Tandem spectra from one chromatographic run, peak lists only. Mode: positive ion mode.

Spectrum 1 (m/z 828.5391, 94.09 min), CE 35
strong (>30%): 796.795 797.587
medium (5-30%): 271.146 473.699 502.349 503.284 521.536 526.922 534.350 548.499 549.373 667.473 783.635
weak (<5%): 696.567 733.307

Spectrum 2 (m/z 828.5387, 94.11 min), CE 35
strong (>30%): 797.552
medium (5-30%): 502.514 520.488 521.383 567.435 795.921 796.749
weak (<5%): 372.387 549.615 553.398 613.348 633.194 769.022

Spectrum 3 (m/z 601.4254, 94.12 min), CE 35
strong (>30%): 411.188 558.213 583.454
medium (5-30%): 257.183 263.267 323.171 338.205 339.146 367.272 368.343 379.096 391.281 393.180 412.231 415.261 421.252 529.353 530.363 543.477 557.487 559.011 565.332

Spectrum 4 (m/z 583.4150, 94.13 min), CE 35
strong (>30%): 565.377
medium (5-30%): 207.008 221.224 233.182 425.419 491.436 509.432 523.464 525.421 547.472
weak (<5%): 195.200 235.169 237.242 265.297 297.323 361.289 375.336 403.232 503.353 541.868

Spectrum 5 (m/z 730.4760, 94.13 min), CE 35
strong (>30%): 501.497 533.385 677.284 694.835
medium (5-30%): 645.228 663.515 695.606
weak (<5%): 445.476 627.401 712.539

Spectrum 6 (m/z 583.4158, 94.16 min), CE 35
strong (>30%): 565.475
medium (5-30%): 221.104 233.198 237.234 247.168 251.140 253.165 407.358 483.360 491.478 509.358 525.584 547.409
weak (<5%): 225.166 293.258 339.347 375.211 443.480

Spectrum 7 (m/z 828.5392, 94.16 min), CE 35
strong (>30%): 797.405
medium (5-30%): 271.229 272.182 273.128 502.296 520.585 548.981 667.093 699.364 811.500
weak (<5%): 439.403 521.436 549.646 696.863 697.593

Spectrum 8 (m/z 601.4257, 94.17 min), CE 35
strong (>30%): 411.301 558.251 583.327
medium (5-30%): 254.980 265.112 323.050 324.165 361.198 366.268 367.264 379.351 412.396 415.361 421.435 422.349 529.360 539.801 555.073 557.227 559.337 565.416
weak (<5%): 491.274

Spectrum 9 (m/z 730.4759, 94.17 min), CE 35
strong (>30%): 501.540 533.351 677.471
medium (5-30%): 307.322 445.345 483.247 500.901 627.232 645.396 663.240 694.440 695.051
weak (<5%): 337.007 421.298

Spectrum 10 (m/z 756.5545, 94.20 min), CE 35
strong (>30%): 478.396 496.380 500.336
medium (5-30%): 271.172 287.112 353.101 433.271 479.548 501.500 518.440 577.612 582.302 593.511 595.308 617.030 682.541 697.589 738.285
weak (<5%): 345.212 347.374 405.380 476.575

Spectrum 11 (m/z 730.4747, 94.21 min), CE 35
strong (>30%): 501.358 533.324 677.475 695.209
medium (5-30%): 475.434 483.242 515.291 645.464 663.277 694.507 712.121
weak (<5%): 445.245 473.264

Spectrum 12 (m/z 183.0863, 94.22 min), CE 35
strong (>30%): 146.962 164.962
medium (5-30%): 128.988

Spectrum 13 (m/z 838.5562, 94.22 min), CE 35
strong (>30%): 313.333 541.272 565.379 575.523
medium (5-30%): 337.366 577.628 593.424 610.209 803.351
weak (<5%): 339.284 467.074 821.320

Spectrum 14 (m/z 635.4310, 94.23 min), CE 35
strong (>30%): 191.181 428.363 495.249 618.306
medium (5-30%): 201.217 235.216 252.887 255.011 296.113 323.269 370.371 422.310 438.046 459.498 479.374 497.316 533.531 586.719 588.330 590.607 591.531 619.247

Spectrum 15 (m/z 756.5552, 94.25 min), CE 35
strong (>30%): 478.525 496.394 500.473
medium (5-30%): 361.352 399.173 437.772 497.445 501.507 518.148 529.279 552.457 555.282 573.561 574.647 590.578 625.496 713.310 728.517 738.663
weak (<5%): 293.340 479.360 729.295

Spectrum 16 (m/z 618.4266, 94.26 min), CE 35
strong (>30%): 582.359 600.235
medium (5-30%): 213.114 221.087 225.097 233.163 235.167 270.237 273.242 287.325 311.328 337.407 349.174 360.178 365.246 383.247 414.412 432.418 439.139 490.497 560.421 567.425

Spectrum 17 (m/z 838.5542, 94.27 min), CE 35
strong (>30%): 313.242 337.241 541.204 565.324 575.490
medium (5-30%): 263.257 330.978 437.460 577.557 803.503 820.820 821.450

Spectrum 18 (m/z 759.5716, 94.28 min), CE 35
strong (>30%): 281.352 394.352 461.549 462.449 479.202 481.240 487.205 496.483 503.524 534.500 543.511 545.525 597.616 637.166 661.347 685.333 697.762 701.695 714.879 729.236 731.604 741.029

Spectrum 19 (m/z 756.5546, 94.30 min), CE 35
strong (>30%): 478.467 496.376 500.382
medium (5-30%): 255.233 287.165 351.284 409.236 469.177 477.313 479.470 518.433 529.228 573.280 738.458
weak (<5%): 313.209 451.406 615.552 637.099 725.393

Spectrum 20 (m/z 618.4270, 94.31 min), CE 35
strong (>30%): 582.357 600.425
medium (5-30%): 181.013 182.891 221.198 233.129 237.135 255.211 271.334 285.108 287.146 302.269 311.165 383.308 414.200 421.455 427.342 432.452 490.523 560.472 567.508 585.634

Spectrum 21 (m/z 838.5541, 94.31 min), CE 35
strong (>30%): 313.351 337.283 541.425 565.358 575.542
medium (5-30%): 314.301 467.161 539.218 540.593 576.884 577.676 610.312 803.341 821.057
weak (<5%): 785.519

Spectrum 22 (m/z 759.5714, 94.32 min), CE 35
strong (>30%): 373.295 498.419 503.503 574.549 597.484 725.349 740.207 741.410
medium (5-30%): 429.877 433.214 435.193 478.580 479.724 519.627 551.266 654.344 673.631 680.742 705.932 713.619 719.109 721.701

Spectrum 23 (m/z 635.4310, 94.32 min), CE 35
strong (>30%): 495.496 618.305
medium (5-30%): 207.014 220.896 233.103 241.203 247.269 293.344 382.233 384.349 404.224 439.709 471.236 504.265 516.432 535.065 548.365 573.484 583.288 593.370 600.649 619.208

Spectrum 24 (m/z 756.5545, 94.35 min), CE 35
strong (>30%): 312.736 478.499 496.471 500.210 573.333 586.341 710.924
medium (5-30%): 236.253 265.167 295.126 479.478 480.532 501.543 568.441 574.355 594.909 595.966 600.716 673.656 696.959 715.557 740.147

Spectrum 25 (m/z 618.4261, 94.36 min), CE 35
strong (>30%): 582.408 600.437
medium (5-30%): 195.145 208.244 209.267 221.259 224.971 233.146 255.108 273.180 275.246 299.213 300.361 341.158 383.430 414.326 432.415 457.474 490.453 524.545 526.208 599.661

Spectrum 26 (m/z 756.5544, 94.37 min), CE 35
strong (>30%): 478.391 496.432 500.446
medium (5-30%): 306.202 359.320 368.423 379.379 398.948 459.147 518.348 531.431 573.476 643.890 671.184
weak (<5%): 341.320 373.131 422.372 526.088

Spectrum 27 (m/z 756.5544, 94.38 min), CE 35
strong (>30%): 477.974 496.355 497.453 500.366 501.397 502.427 740.488
medium (5-30%): 332.037 453.451 520.312 542.060 569.336 572.541 596.785 657.701 664.587 665.486 669.566 673.397 684.020 696.500 722.572

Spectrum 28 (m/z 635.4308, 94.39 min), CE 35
strong (>30%): 577.389 599.338 617.507
medium (5-30%): 238.263 307.339 357.106 367.198 389.368 393.265 399.306 431.084 473.373 491.358 493.259 501.194 504.988 533.380 537.004 575.504 589.854 594.079 618.512

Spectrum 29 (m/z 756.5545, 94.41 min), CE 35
strong (>30%): 478.338 496.304 500.390
medium (5-30%): 334.198 390.230 395.442 451.261 502.710 518.227 566.298 567.026 573.496 577.315 593.468 597.503 643.393 682.394 697.332 738.332
weak (<5%): 299.303 553.484

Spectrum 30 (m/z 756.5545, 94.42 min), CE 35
strong (>30%): 478.693 496.462 501.755 502.684
medium (5-30%): 275.048 295.121 363.304 374.337 408.455 410.270 431.738 461.229 479.496 506.691 520.429 596.340 626.035 629.573 633.725 639.584 659.557 722.384

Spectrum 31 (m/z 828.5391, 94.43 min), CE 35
strong (>30%): 796.537
medium (5-30%): 271.141 272.119 502.374 520.382 548.449 696.185
weak (<5%): 613.340

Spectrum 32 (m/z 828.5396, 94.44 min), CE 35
strong (>30%): 796.466
medium (5-30%): 271.031 272.238 520.341 548.392 566.347 666.238
weak (<5%): 695.882

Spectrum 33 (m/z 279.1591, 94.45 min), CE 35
strong (>30%): 148.919 204.886
medium (5-30%): 204.216 222.999 261.241

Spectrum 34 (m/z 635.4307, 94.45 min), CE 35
strong (>30%): 617.589
medium (5-30%): 195.038 257.057 324.142 333.377 341.360 346.277 379.823 421.387 432.911 477.261 481.307 494.279 519.471 537.292 549.599 573.320 575.493 577.422 598.903 599.563 618.235

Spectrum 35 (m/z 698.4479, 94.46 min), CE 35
strong (>30%): 501.374 645.311
medium (5-30%): 307.262 483.486 599.621 600.520 663.145

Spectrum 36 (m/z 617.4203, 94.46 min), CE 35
strong (>30%): 599.399
medium (5-30%): 181.149 223.177 225.104 275.167 364.314 365.418 413.306 427.408 431.359 559.300 575.433 581.334
weak (<5%): 206.986 221.022 285.206 331.355 375.433 377.349 445.398

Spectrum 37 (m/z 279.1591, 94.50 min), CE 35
strong (>30%): 148.900 204.874
medium (5-30%): 204.197 222.975 261.197
weak (<5%): 221.150

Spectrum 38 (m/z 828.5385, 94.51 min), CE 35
strong (>30%): 796.521
medium (5-30%): 271.245 502.326 520.406 548.426 613.390 696.039 696.643

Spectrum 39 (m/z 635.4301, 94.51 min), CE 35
strong (>30%): 574.849 575.675 599.305 617.465 618.266
medium (5-30%): 235.256 259.102 287.073 311.072 335.267 391.378 417.327 433.417 449.499 469.279 475.403 481.325 494.391 501.174 503.289 531.591 577.379

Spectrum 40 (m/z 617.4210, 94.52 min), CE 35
strong (>30%): 599.420
medium (5-30%): 225.111 377.334 431.352 443.327 499.268 559.440 575.492 581.422
weak (<5%): 223.110 263.206 285.092 299.340 355.427 364.239 389.399 497.365

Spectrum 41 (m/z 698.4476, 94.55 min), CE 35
strong (>30%): 501.504 645.351
medium (5-30%): 483.501 599.495 663.225
weak (<5%): 600.621

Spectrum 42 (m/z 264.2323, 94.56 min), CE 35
strong (>30%): 205.168
medium (5-30%): 149.055

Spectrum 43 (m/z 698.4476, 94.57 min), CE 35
strong (>30%): 501.452 502.481 646.341
medium (5-30%): 307.367 484.432 600.505 601.811 645.499 663.059 664.045 681.372
weak (<5%): 520.412

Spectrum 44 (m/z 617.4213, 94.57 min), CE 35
strong (>30%): 599.415
medium (5-30%): 207.071 263.140 275.119 331.372 377.302 391.248 431.269 559.513 563.466 581.261
weak (<5%): 181.166 208.995 221.130 225.172 235.155 353.058 499.441 557.318 575.622

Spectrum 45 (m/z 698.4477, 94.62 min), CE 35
strong (>30%): 501.607 502.413 646.396
medium (5-30%): 484.457 513.363 600.343 601.489 607.403 610.304 611.412 645.380 663.254 664.397 681.242
weak (<5%): 399.353 411.253 469.301 472.820 487.490

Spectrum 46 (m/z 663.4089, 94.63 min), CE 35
strong (>30%): 501.526 551.277 607.458 609.443 627.429 645.021 645.621
medium (5-30%): 267.174 269.268 287.083 307.205 309.232 341.366 433.315 451.471 471.252 500.729 503.224 517.322 591.503 599.560 617.190

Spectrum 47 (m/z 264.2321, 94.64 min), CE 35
strong (>30%): 205.117
medium (5-30%): 246.040

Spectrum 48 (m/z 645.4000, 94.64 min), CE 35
strong (>30%): 433.288 609.465 627.495
medium (5-30%): 213.205 239.132 267.085 269.230 273.138 285.236 307.313 317.240 323.233 341.249 359.227 395.358 415.284 501.489 553.405 571.503 585.317 591.450 626.720

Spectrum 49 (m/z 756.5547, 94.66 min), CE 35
strong (>30%): 478.494 479.301 496.537 500.446
medium (5-30%): 389.059 422.230 423.318 477.882 495.799 497.528 501.677 518.469 561.236 573.706 597.201 633.466 661.618 696.341 698.310 739.355
weak (<5%): 509.860 716.110

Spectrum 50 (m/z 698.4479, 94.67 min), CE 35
strong (>30%): 501.441 502.511 600.518 646.390
medium (5-30%): 307.315 312.923 467.715 483.504 484.428 557.300 601.652 628.302 645.357 663.842 664.629 680.875 681.513
weak (<5%): 221.255 527.349 545.508

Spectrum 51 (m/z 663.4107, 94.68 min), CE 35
strong (>30%): 501.436 607.432 627.475 645.323
medium (5-30%): 215.187 267.171 269.218 307.376 323.225 361.240 411.212 415.071 445.527 499.549 503.200 519.453 551.436 567.160 571.503 609.457
weak (<5%): 477.390 603.475

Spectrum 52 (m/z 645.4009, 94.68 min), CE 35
strong (>30%): 341.317 415.418 433.322 609.319 627.440
medium (5-30%): 269.258 295.220 305.352 307.251 317.293 323.362 339.132 343.239 359.309 377.236 395.292 501.446 553.408 571.332 585.436 591.372 626.775

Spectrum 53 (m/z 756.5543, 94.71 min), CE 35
strong (>30%): 478.480 496.343 500.164
medium (5-30%): 479.390 497.508 501.201 573.373 659.646 669.339 713.544 739.695

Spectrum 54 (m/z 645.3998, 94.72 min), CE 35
strong (>30%): 433.239 609.394 627.396
medium (5-30%): 195.146 215.155 229.027 239.231 269.166 297.091 305.201 307.161 317.243 323.167 339.284 341.269 359.275 377.309 395.302 415.274 499.508 501.421 591.396

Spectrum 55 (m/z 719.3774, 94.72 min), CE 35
strong (>30%): 469.278 507.297 577.413 700.408
medium (5-30%): 245.049 375.214 475.521 489.170 521.190 556.230 578.362 583.810 584.445 585.184 589.273 606.536 628.499 629.322 660.409 662.086 682.804 701.070

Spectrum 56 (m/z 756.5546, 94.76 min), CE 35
strong (>30%): 478.413 496.480 500.430
medium (5-30%): 365.145 378.173 495.528 557.409 566.579 573.626 581.766 615.790 623.320 646.004 647.041 703.480 737.525
weak (<5%): 601.531 643.201 656.852 689.404 696.577 738.710

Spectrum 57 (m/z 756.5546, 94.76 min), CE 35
strong (>30%): 478.769 496.387 500.371
medium (5-30%): 237.108 422.493 479.523 501.103 501.806 511.159 535.571 547.340 573.523 619.417 625.223 669.584 685.310 687.262 696.320 697.582 724.373 740.809
weak (<5%): 739.522

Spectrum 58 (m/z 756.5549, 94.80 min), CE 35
strong (>30%): 236.163 478.452 479.336 496.534 500.435 501.399 502.486 617.407 623.761 722.564 740.284
medium (5-30%): 221.202 299.089 333.186 472.180 491.385 497.343 520.300 667.301 712.297 723.293 737.052

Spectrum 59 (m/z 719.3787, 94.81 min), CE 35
strong (>30%): 469.318 507.315 577.539 578.530 700.541
medium (5-30%): 449.913 475.520 491.262 575.389 576.882 583.207 584.160 591.318 594.578 633.301 659.206 661.483 675.557 682.818 683.695 688.748 701.368

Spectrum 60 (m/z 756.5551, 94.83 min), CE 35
strong (>30%): 478.360 496.535 500.386 737.670
medium (5-30%): 392.282 463.915 466.848 477.353 489.423 495.926 518.262 527.151 572.445 573.882 614.264 643.644 695.985 720.127 720.822 738.650
weak (<5%): 462.352 479.876

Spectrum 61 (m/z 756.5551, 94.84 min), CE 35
strong (>30%): 478.667 497.509 500.443 501.383
medium (5-30%): 421.167 465.326 479.679 487.453 496.455 498.556 506.244 514.436 540.316 575.554 579.310 609.158 617.515 668.957 683.778 721.312 734.395 740.012

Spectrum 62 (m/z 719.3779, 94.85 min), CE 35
strong (>30%): 507.280 577.493 584.454 700.430
medium (5-30%): 244.908 417.307 431.262 448.352 453.482 467.126 469.236 505.307 521.692 531.276 575.465 578.640 606.169 616.330 659.503 675.527 685.849 701.388

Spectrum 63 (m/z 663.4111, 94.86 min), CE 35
strong (>30%): 502.442 628.583 646.532
medium (5-30%): 233.247 267.104 269.182 309.338 310.300 339.311 342.315 360.300 411.275 484.661 500.229 501.463 518.391 520.413 551.377 607.756 608.400 610.448 645.814

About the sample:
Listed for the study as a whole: Petroselinum crispum, blank sample
Instrument: LTQ-FT (Thermo Fisher Scientific)
This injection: cultivar: Paramount; tissue: shoot; treatment: greenhouse grown, 34S labeled; organism: Petroselinum crispum
Project: LC-MS analysis of parsley
